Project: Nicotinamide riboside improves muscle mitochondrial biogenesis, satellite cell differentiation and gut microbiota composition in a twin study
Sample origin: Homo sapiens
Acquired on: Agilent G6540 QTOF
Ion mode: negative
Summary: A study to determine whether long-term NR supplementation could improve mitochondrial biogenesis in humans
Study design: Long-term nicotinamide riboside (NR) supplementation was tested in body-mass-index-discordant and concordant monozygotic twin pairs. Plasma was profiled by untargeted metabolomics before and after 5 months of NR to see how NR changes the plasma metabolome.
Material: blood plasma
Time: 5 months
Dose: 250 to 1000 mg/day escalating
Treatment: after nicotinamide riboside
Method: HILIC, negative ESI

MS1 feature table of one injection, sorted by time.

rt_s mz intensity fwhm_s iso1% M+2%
504 383.002 7.7e2 6 - -
504 629.002 7.7e2 12 - -
505 318.985 9.1e2 6 - -
506 490.995 9.2e2 37 - -
506 504.999 8.2e2 10 - -
506 322.995 8.0e2 17 - -
507 422.994 8.2e2 10 - -
507 276.993 1.1e3 16 - -
508 410.992 7.5e2 13 - -
508 482.996 8.4e2 16 - -
508 547.000 8.3e2 13 - -
508 354.991 7.9e2 7 - -
508 368.989 7.6e2 14 - -
508 228.992 7.5e2 10 - -
510 356.997 8.3e2 4 - -
510 508.993 7.5e2 17 - -
511 338.995 8.3e2 6 - -
511 318.983 8.4e2 5 - -
512 370.997 7.5e2 9 - -
513 526.998 8.3e2 24 - -
513 294.983 7.8e2 12 - -
513 418.994 1.0e3 15 - -
513 633.000 8.5e2 14 - -
513 472.999 8.1e2 21 - -
514 514.994 8.4e2 7 - -
514 540.998 8.3e2 15 - -
514 132.868 8.0e2 12 - -
515 423.001 7.8e2 14 - -
516 432.993 8.1e2 22 - -
516 300.992 7.6e2 31 - -
516 416.992 7.4e2 8 - -
517 350.990 8.1e2 24 - -
517 400.991 7.6e2 16 - -
517 372.997 7.5e2 10 - -
518 382.993 8.5e2 4 - -
518 515.001 7.6e2 4 - -
519 374.989 8.8e2 13 - -
519 478.995 8.0e2 7 - -
521 414.999 7.5e2 4 - -
521 610.999 7.5e2 23 - -
522 665.004 9.0e2 5 - -
522 390.998 8.8e2 11 - -
522 528.996 7.4e2 10 - -
522 453.001 8.9e2 7 - -
524 294.987 7.5e2 8 - -
524 787.005 7.6e2 10 - -
526 555.002 7.7e2 22 - -
526 480.995 7.7e2 32 - -
526 488.994 7.5e2 25 - -
526 374.992 8.9e2 34 - -
527 456.996 8.8e2 23 - -
527 458.992 7.7e2 26 - -
528 685.002 7.9e2 7 - -
528 465.000 7.5e2 38 - -
529 516.995 8.3e2 18 - -
530 274.991 8.7e2 9 - -
530 727.007 7.6e2 32 - -
530 368.987 7.6e2 18 - -
530 444.990 9.1e2 14 - -
531 486.995 7.6e2 12 - -
532 382.995 8.6e2 7 - -
532 563.000 7.6e2 25 - -
532 350.993 8.3e2 12 - -
534 566.998 8.2e2 19 - -
534 259.002 8.0e2 17 - -
535 332.995 7.5e2 7 - -
537 651.009 8.6e2 7 - -
537 316.991 7.6e2 13 - -
537 244.988 8.4e2 6 - -
537 500.994 7.6e2 45 - -
538 384.998 9.5e2 11 - -
538 391.001 9.1e2 15 - -
538 548.999 8.5e2 23 - -
538 406.996 8.4e2 38 - -
538 454.999 8.2e2 24 - -
539 394.995 8.4e2 7 - -
540 576.991 7.7e2 8 - -
540 745.004 7.5e2 14 - -
541 324.993 9.7e2 48 - -
541 522.997 7.8e2 24 - -
541 534.995 7.7e2 26 - -
542 341.003 9.6e2 10 - -
543 473.003 8.0e2 5 - -
543 218.989 8.3e2 4 - -
544 482.999 8.6e2 29 - -
544 368.994 7.7e2 6 - -
546 437.002 8.4e2 16 - -
546 384.995 7.6e2 18 - -
547 550.999 8.5e2 18 - -
547 485.002 7.7e2 8 - -
548 324.991 9.7e2 8 - -
548 432.994 9.5e2 5 - -
548 572.997 9.4e2 8 - -
548 730.998 7.7e2 7 - -
548 450.989 9.4e2 4 - -
548 268.987 9.1e2 42 - -
550 318.989 7.5e2 6 - -
551 680.999 8.0e2 45 - -
551 508.991 7.6e2 50 - -
552 304.987 8.6e2 5 - -
